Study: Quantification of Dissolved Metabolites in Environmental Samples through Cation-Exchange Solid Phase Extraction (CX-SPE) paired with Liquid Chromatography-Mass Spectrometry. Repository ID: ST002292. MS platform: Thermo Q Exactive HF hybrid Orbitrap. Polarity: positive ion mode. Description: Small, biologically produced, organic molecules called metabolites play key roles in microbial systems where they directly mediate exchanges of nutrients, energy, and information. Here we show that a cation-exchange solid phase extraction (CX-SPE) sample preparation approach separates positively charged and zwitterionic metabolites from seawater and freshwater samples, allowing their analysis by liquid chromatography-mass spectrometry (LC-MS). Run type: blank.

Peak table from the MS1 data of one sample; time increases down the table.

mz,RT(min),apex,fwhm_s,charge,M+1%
164.107,6.97,2.1e4,26,-,-
659.287,6.97,2.0e4,8,-,-
135.044,6.97,1.8e4,19,-,-
143.154,6.97,1.7e4,16,-,-
240.233,6.97,1.7e4,11,-,-
150.091,6.97,1.6e4,6,-,-
186.222,6.99,4.2e4,203,-,-
100.087,6.99,1.8e4,18,-,-
475.297,7.01,2.4e4,6,-,-
222.149,7.01,1.5e4,8,-,-
372.961,7.02,2.3e4,41,-,-
220.133,7.02,2.1e4,29,-,-
108.081,7.02,1.7e4,5,-,-
117.103,7.02,1.6e4,21,-,-
247.166,7.04,2.3e4,113,-,-
161.096,7.04,1.9e4,10,-,-
237.076,7.04,1.8e4,21,-,-
421.173,7.04,1.8e4,14,-,-
406.056,7.04,1.7e4,14,-,-
246.145,7.04,1.6e4,12,-,-
144.102,7.05,6.0e4,23,-,-
167.118,7.05,2.0e4,48,-,-
167.082,7.05,1.5e4,10,-,-
564.259,7.07,2.5e4,40,-,-
352.047,7.07,2.0e4,15,-,-
156.102,7.07,2.0e4,21,-,-
136.076,7.07,1.9e4,23,-,-
89.060,7.07,1.9e4,13,-,-
90.055,7.07,1.7e4,11,-,-
195.113,7.08,2.9e4,173,-,-
100.040,7.08,2.1e4,9,-,-
474.646,7.08,2.0e4,5,-,-
118.123,7.10,1.1e5,29,-,-
148.097,7.10,3.6e4,30,-,-
82.053,7.10,2.7e4,20,-,-
113.084,7.10,2.1e4,31,-,-
209.013,7.10,1.7e4,11,-,-
252.025,7.10,1.5e4,7,-,-
89.108,7.12,3.0e4,49,-,-
152.071,7.12,2.8e4,119,-,-
121.076,7.12,1.7e4,13,-,-
392.192,7.12,1.4e4,6,-,-
96.058,7.13,3.3e4,81,-,-
358.162,7.13,2.9e4,46,-,-
407.050,7.13,2.2e4,23,-,-
462.143,7.13,1.5e4,6,-,-
107.050,7.15,3.2e4,375,-,-
261.121,7.15,2.1e4,24,-,-
115.050,7.15,2.0e4,10,-,-
312.144,7.15,1.7e4,11,-,-
522.249,7.15,1.5e4,6,-,-
146.118,7.16,2.2e4,21,-,-
164.107,7.16,1.6e4,5,-,-
97.992,7.19,2.0e4,14,-,-
319.055,7.19,1.6e4,9,-,-
318.300,7.19,1.4e4,7,-,-
399.347,7.21,2.5e4,32,-,-
466.991,7.21,2.2e4,36,-,-
226.053,7.21,2.1e4,4,-,-
98.024,7.21,1.9e4,7,-,-
209.128,7.21,1.8e4,7,-,-
126.055,7.21,1.5e4,8,-,-
76.076,7.23,9.0e4,18,-,-
144.081,7.23,2.7e4,13,-,-
86.097,7.23,2.6e4,29,-,-
332.139,7.23,2.3e4,11,-,-
208.170,7.23,2.1e4,15,-,-
108.045,7.23,2.0e4,8,-,-
163.087,7.23,1.9e4,29,-,-
138.055,7.26,2.0e4,28,-,-
244.118,7.26,1.9e4,26,-,-
224.092,7.26,1.7e4,9,-,-
160.108,7.26,1.7e4,14,-,-
148.112,7.27,2.4e4,24,-,-
82.945,7.27,2.0e4,20,-,-
217.107,7.27,1.9e4,22,-,-
67.030,7.29,2.2e4,15,-,-
194.129,7.29,2.1e4,23,-,-
82.053,7.29,1.5e4,6,-,-
146.081,7.30,4.6e4,30,-,-
88.022,7.30,1.8e4,11,-,-
345.180,7.30,1.8e4,7,-,-
349.994,7.30,1.6e4,11,-,-
257.153,7.32,6.5e4,11,-,-
281.150,7.32,3.9e4,112,-,-
190.069,7.32,2.8e4,14,-,-
340.619,7.32,2.4e4,13,-,-
178.108,7.32,2.2e4,28,-,-
180.109,7.32,1.9e4,9,-,-
312.144,7.32,1.8e4,14,-,-
150.091,7.33,2.1e4,28,-,-
314.017,7.33,2.0e4,25,-,-
151.050,7.33,2.0e4,20,-,-
233.915,7.33,1.9e4,16,-,-
180.113,7.33,1.8e4,30,-,-
714.211,7.35,2.2e4,12,-,-
226.053,7.35,2.1e4,10,-,-
98.097,7.35,2.0e4,24,-,-
91.042,7.35,1.6e4,6,-,-
189.020,7.37,2.4e4,21,-,-
